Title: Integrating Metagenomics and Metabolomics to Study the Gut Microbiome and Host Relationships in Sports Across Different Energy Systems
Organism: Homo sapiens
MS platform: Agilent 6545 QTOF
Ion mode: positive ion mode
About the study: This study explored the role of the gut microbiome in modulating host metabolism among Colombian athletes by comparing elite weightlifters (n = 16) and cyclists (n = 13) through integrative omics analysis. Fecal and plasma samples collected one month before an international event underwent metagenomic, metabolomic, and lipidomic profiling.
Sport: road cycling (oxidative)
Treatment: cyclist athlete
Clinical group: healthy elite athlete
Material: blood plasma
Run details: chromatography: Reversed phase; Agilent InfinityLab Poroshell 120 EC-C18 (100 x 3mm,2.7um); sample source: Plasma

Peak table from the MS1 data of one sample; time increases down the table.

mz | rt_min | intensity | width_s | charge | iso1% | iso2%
352.340 | 12.90 | 1.2e3 | 52 | - | - | -
805.613 | 12.90 | 1.0e3 | 14 | - | - | -
662.252 | 12.92 | 2.4e3 | 4 | - | - | -
268.300 | 12.92 | 1.9e3 | 6 | - | - | -
798.536 | 12.92 | 1.8e3 | 15 | 1 | 68 | -
408.337 | 12.92 | 1.5e3 | 8 | - | - | -
862.507 | 12.92 | 1.3e3 | 48 | - | - | -
564.359 | 12.92 | 1.3e3 | 6 | - | - | -
872.548 | 12.92 | 1.2e3 | 8 | - | - | -
644.458 | 12.92 | 1.2e3 | 16 | - | - | -
858.496 | 12.92 | 1.1e3 | 20 | - | - | -
646.279 | 12.94 | 6.2e3 | 6 | 1 | 49 | 23
104.107 | 12.94 | 5.5e3 | 4 | - | - | -
506.362 | 12.94 | 4.6e3 | 6 | - | - | -
626.297 | 12.94 | 3.5e3 | 5 | 1 | 53 | 55
623.292 | 12.94 | 3.5e3 | 6 | 1 | 48 | -
606.287 | 12.94 | 2.9e3 | 5 | - | - | -
487.280 | 12.94 | 2.9e3 | 4 | - | - | -
607.292 | 12.94 | 2.1e3 | 4 | - | - | -
613.260 | 12.94 | 1.9e3 | 5 | - | - | -
240.099 | 12.94 | 1.9e3 | 4 | - | - | -
566.341 | 12.94 | 1.9e3 | 4 | - | - | -
663.254 | 12.94 | 1.8e3 | 4 | - | - | -
869.373 | 12.94 | 1.5e3 | 5 | - | - | -
616.269 | 12.94 | 1.4e3 | 5 | - | - | -
795.569 | 12.94 | 1.1e3 | 9 | - | - | -
551.394 | 12.94 | 1.1e3 | 12 | - | - | -
259.170 | 12.95 | 2.3e3 | 5 | - | - | -
368.425 | 12.95 | 1.7e3 | 4 | - | - | -
749.507 | 12.95 | 1.3e3 | 6 | - | - | -
165.055 | 12.95 | 1.1e3 | 13 | - | - | -
224.128 | 12.97 | 4.4e3 | 61 | - | - | -
167.994 | 12.97 | 2.7e3 | 5 | - | - | -
395.241 | 12.97 | 2.4e3 | 5 | - | - | -
59.050 | 12.97 | 1.4e3 | 16 | - | - | -
141.113 | 12.97 | 1.4e3 | 34 | - | - | -
233.191 | 12.97 | 1.3e3 | 5 | - | - | -
725.558 | 12.97 | 1.2e3 | 17 | - | - | -
705.478 | 12.98 | 1.8e3 | 6 | - | - | -
661.454 | 13.00 | 1.4e3 | 9 | - | - | -
253.253 | 13.00 | 1.3e3 | 24 | - | - | -
502.327 | 13.00 | 1.2e3 | 22 | - | - | -
591.259 | 13.00 | 1.2e3 | 6 | - | - | -
468.390 | 13.02 | 5.8e3 | 7 | 1 | 30 | -
575.284 | 13.02 | 4.3e3 | 7 | 1 | 47 | -
473.346 | 13.02 | 4.2e3 | 6 | 1 | 32 | -
451.363 | 13.02 | 1.7e3 | 5 | - | - | -
889.527 | 13.02 | 1.5e3 | 30 | - | - | -
107.086 | 13.02 | 1.5e3 | 51 | - | - | -
489.318 | 13.02 | 1.2e3 | 4 | - | - | -
907.492 | 13.02 | 1.1e3 | 28 | - | - | -
163.112 | 13.03 | 2.0e3 | 6 | - | - | -
59.931 | 13.03 | 1.7e3 | 20 | - | - | -
454.389 | 13.05 | 7.4e3 | 4 | 1 | 22 | -
232.170 | 13.05 | 3.7e3 | 5 | - | - | -
617.427 | 13.05 | 2.3e3 | 9 | 1 | 45 | -
112.100 | 13.05 | 1.7e3 | 19 | - | - | -
84.945 | 13.05 | 1.7e3 | 10 | - | - | -
908.508 | 13.05 | 1.3e3 | 31 | 1 | 74 | -
311.166 | 13.05 | 1.3e3 | 6 | - | - | -
461.324 | 13.05 | 1.1e3 | 10 | - | - | -
312.363 | 13.07 | 6.8e3 | 8 | 1 | 28 | -
433.331 | 13.07 | 1.8e3 | 4 | - | - | -
263.238 | 13.07 | 1.7e3 | 25 | - | - | -
74.938 | 13.07 | 1.7e3 | 14 | - | - | -
149.036 | 13.07 | 1.6e3 | 12 | - | - | -
920.455 | 13.07 | 1.5e3 | 31 | - | - | -
157.050 | 13.07 | 1.1e3 | 15 | - | - | -
111.044 | 13.07 | 1.1e3 | 11 | - | - | -
311.295 | 13.08 | 3.1e3 | 6 | - | - | -
381.207 | 13.08 | 2.6e3 | 4 | - | - | -
121.101 | 13.08 | 2.2e3 | 42 | - | - | -
881.485 | 13.08 | 1.8e3 | 31 | - | - | -
277.216 | 13.08 | 1.5e3 | 6 | - | - | -
472.324 | 13.08 | 1.4e3 | 9 | - | - | -
930.492 | 13.08 | 1.3e3 | 15 | - | - | -
233.173 | 13.08 | 1.1e3 | 6 | - | - | -
904.479 | 13.10 | 3.5e3 | 31 | 1 | 63 | -
573.400 | 13.10 | 3.3e3 | 8 | 1 | 43 | -
247.206 | 13.10 | 2.1e3 | 18 | - | - | -
479.334 | 13.10 | 1.5e3 | 7 | - | - | -
463.342 | 13.10 | 1.4e3 | 16 | - | - | -
102.947 | 13.10 | 1.3e3 | 6 | - | - | -
890.529 | 13.10 | 1.3e3 | 26 | - | - | -
733.611 | 13.10 | 1.3e3 | 9 | - | - | -
573.447 | 13.10 | 1.1e3 | 12 | - | - | -
512.417 | 13.12 | 7.2e3 | 7 | 1 | 26 | -
619.310 | 13.12 | 3.5e3 | 6 | 1 | 31 | -
517.373 | 13.12 | 2.9e3 | 5 | - | - | -
882.493 | 13.12 | 2.3e3 | 32 | - | - | -
548.406 | 13.12 | 2.1e3 | 14 | - | - | -
505.351 | 13.12 | 1.8e3 | 12 | - | - | -
191.144 | 13.12 | 1.5e3 | 8 | - | - | -
341.287 | 13.12 | 1.4e3 | 26 | - | - | -
149.095 | 13.12 | 1.3e3 | 8 | - | - | -
69.070 | 13.12 | 1.2e3 | 7 | - | - | -
890.499 | 13.12 | 1.2e3 | 10 | - | - | -
561.488 | 13.12 | 1.1e3 | 7 | - | - | -
115.964 | 13.12 | 1.0e3 | 5 | - | - | -
504.307 | 13.13 | 6.4e3 | 4 | - | - | -
279.232 | 13.13 | 5.4e3 | 6 | - | - | -
529.375 | 13.13 | 4.1e3 | 11 | - | - | -
483.369 | 13.13 | 3.5e3 | 3 | - | - | -
880.478 | 13.13 | 2.9e3 | 15 | - | - | -
464.314 | 13.13 | 2.6e3 | 5 | - | - | -
884.494 | 13.13 | 2.2e3 | 11 | 1 | 56 | -
538.246 | 13.13 | 2.0e3 | 4 | - | - | -
249.185 | 13.13 | 1.8e3 | 7 | - | - | -
222.113 | 13.13 | 1.7e3 | 17 | - | - | -
756.610 | 13.13 | 1.5e3 | 10 | - | - | -
323.277 | 13.13 | 1.5e3 | 8 | - | - | -
504.346 | 13.13 | 1.3e3 | 23 | - | - | -
95.049 | 13.13 | 1.2e3 | 8 | - | - | -
798.620 | 13.13 | 1.2e3 | 12 | - | - | -
886.507 | 13.13 | 1.2e3 | 26 | - | - | -
360.290 | 13.15 | 5.5e3 | 4 | - | - | -
654.422 | 13.15 | 4.9e3 | 4 | 1 | 53 | -
221.190 | 13.15 | 2.8e3 | 5 | - | - | -
302.020 | 13.15 | 2.8e3 | 67 | - | - | -
304.228 | 13.15 | 2.7e3 | 4 | - | - | -
165.091 | 13.15 | 2.3e3 | 7 | - | - | -
291.232 | 13.15 | 2.3e3 | 16 | - | - | -
718.579 | 13.15 | 1.8e3 | 41 | 1 | 56 | -
147.081 | 13.15 | 1.4e3 | 4 | - | - | -
421.333 | 13.15 | 1.3e3 | 5 | - | - | -
707.541 | 13.15 | 1.2e3 | 12 | - | - | -
888.521 | 13.15 | 1.1e3 | 20 | - | - | -
485.349 | 13.17 | 4.6e3 | 7 | 1 | 31 | 31
846.542 | 13.17 | 1.6e3 | 38 | - | - | -
744.553 | 13.17 | 1.3e3 | 15 | - | - | -
96.938 | 13.17 | 1.3e3 | 30 | - | - | -
556.443 | 13.18 | 6.6e3 | 6 | - | - | -
441.322 | 13.18 | 3.9e3 | 6 | - | - | -
331.263 | 13.18 | 3.1e3 | 5 | - | - | -
271.154 | 13.18 | 1.7e3 | 11 | - | - | -
103.054 | 13.18 | 1.2e3 | 8 | - | - | -
397.296 | 13.20 | 2.4e3 | 6 | - | - | -
891.355 | 13.20 | 2.3e3 | 8 | - | - | -
681.932 | 13.20 | 1.5e3 | 7 | 2 | 109 | -
636.399 | 13.20 | 1.3e3 | 4 | - | - | -
618.265 | 13.20 | 1.3e3 | 7 | - | - | -
487.280 | 13.22 | 6.0e3 | 7 | 1 | 32 | -
125.000 | 13.22 | 5.3e3 | 6 | - | - | -
797.038 | 13.22 | 4.5e3 | 4 | 2 | 111 | -
641.451 | 13.22 | 4.3e3 | 5 | 1 | 28 | -
566.340 | 13.22 | 3.8e3 | 7 | - | - | -
414.323 | 13.22 | 2.7e3 | 7 | - | - | -
805.026 | 13.22 | 2.7e3 | 4 | - | - | -
943.112 | 13.22 | 2.5e3 | 4 | - | - | -
648.281 | 13.22 | 2.3e3 | 8 | - | - | -
568.335 | 13.22 | 2.2e3 | 6 | - | - | -
842.991 | 13.22 | 1.9e3 | 4 | - | - | -
177.113 | 13.22 | 1.6e3 | 36 | - | - | -
580.291 | 13.23 | 6.7e3 | 6 | 1 | 44 | 38
812.513 | 13.23 | 5.9e3 | 4 | 2 | 101 | -
869.374 | 13.23 | 5.7e3 | 6 | 1 | 44 | -
550.830 | 13.23 | 5.7e3 | 5 | 2 | 80 | -
550.388 | 13.23 | 5.5e3 | 5 | 1 | 43 | -
543.344 | 13.23 | 5.2e3 | 4 | 2 | 45 | -
535.357 | 13.23 | 4.9e3 | 5 | 2 | 78 | -
619.294 | 13.23 | 4.7e3 | 7 | 1 | 54 | 26
314.030 | 13.23 | 4.5e3 | 6 | - | - | -
258.111 | 13.23 | 4.2e3 | 6 | - | - | -
1091.702 | 13.23 | 3.9e3 | 6 | 1 | 62 | -
808.033 | 13.23 | 3.8e3 | 4 | 2 | 99 | -
592.347 | 13.23 | 2.5e3 | 9 | 1 | 60 | -
825.506 | 13.23 | 2.0e3 | 4 | 2 | 123 | -
601.474 | 13.23 | 1.8e3 | 19 | - | - | -
843.991 | 13.23 | 1.8e3 | 4 | - | - | -
680.427 | 13.23 | 1.7e3 | 11 | - | - | -
942.111 | 13.23 | 1.4e3 | 6 | 2 | 95 | -
814.571 | 13.23 | 1.4e3 | 15 | - | - | -
606.287 | 13.25 | 3.5e3 | 8 | 1 | 54 | -
608.324 | 13.25 | 2.9e3 | 7 | - | - | -
503.255 | 13.25 | 2.1e3 | 5 | - | - | -
927.135 | 13.25 | 1.8e3 | 7 | 2 | 64 | -
614.340 | 13.25 | 1.6e3 | 6 | - | - | -
841.490 | 13.25 | 1.6e3 | 4 | 2 | 85 | -
613.262 | 13.27 | 1.7e3 | 9 | - | - | -
566.454 | 13.27 | 1.4e3 | 39 | - | - | -
683.437 | 13.27 | 1.2e3 | 8 | - | - | -
833.352 | 13.27 | 1.2e3 | 6 | - | - | -
590.473 | 13.27 | 1.1e3 | 11 | - | - | -
638.251 | 13.27 | 1.0e3 | 6 | - | - | -
644.496 | 13.28 | 4.6e3 | 7 | 1 | 42 | -
102.091 | 13.28 | 2.4e3 | 25 | - | - | -
662.253 | 13.28 | 2.3e3 | 9 | - | - | -
788.664 | 13.28 | 2.2e3 | 11 | - | - | -
431.394 | 13.28 | 1.7e3 | 13 | - | - | -
257.207 | 13.30 | 2.7e3 | 5 | - | - | -
98.972 | 13.30 | 1.5e3 | 33 | - | - | -
158.154 | 13.30 | 1.5e3 | 38 | - | - | -
689.524 | 13.30 | 1.5e3 | 12 | - | - | -
461.325 | 13.31 | 1.7e3 | 10 | - | - | -
346.009 | 13.31 | 1.7e3 | 22 | - | - | -
74.938 | 13.31 | 1.3e3 | 23 | - | - | -
848.559 | 13.31 | 1.1e3 | 4 | - | - | -
149.036 | 13.31 | 1.1e3 | 11 | - | - | -
479.333 | 13.33 | 2.0e3 | 16 | - | - | -
733.611 | 13.33 | 1.4e3 | 8 | - | - | -
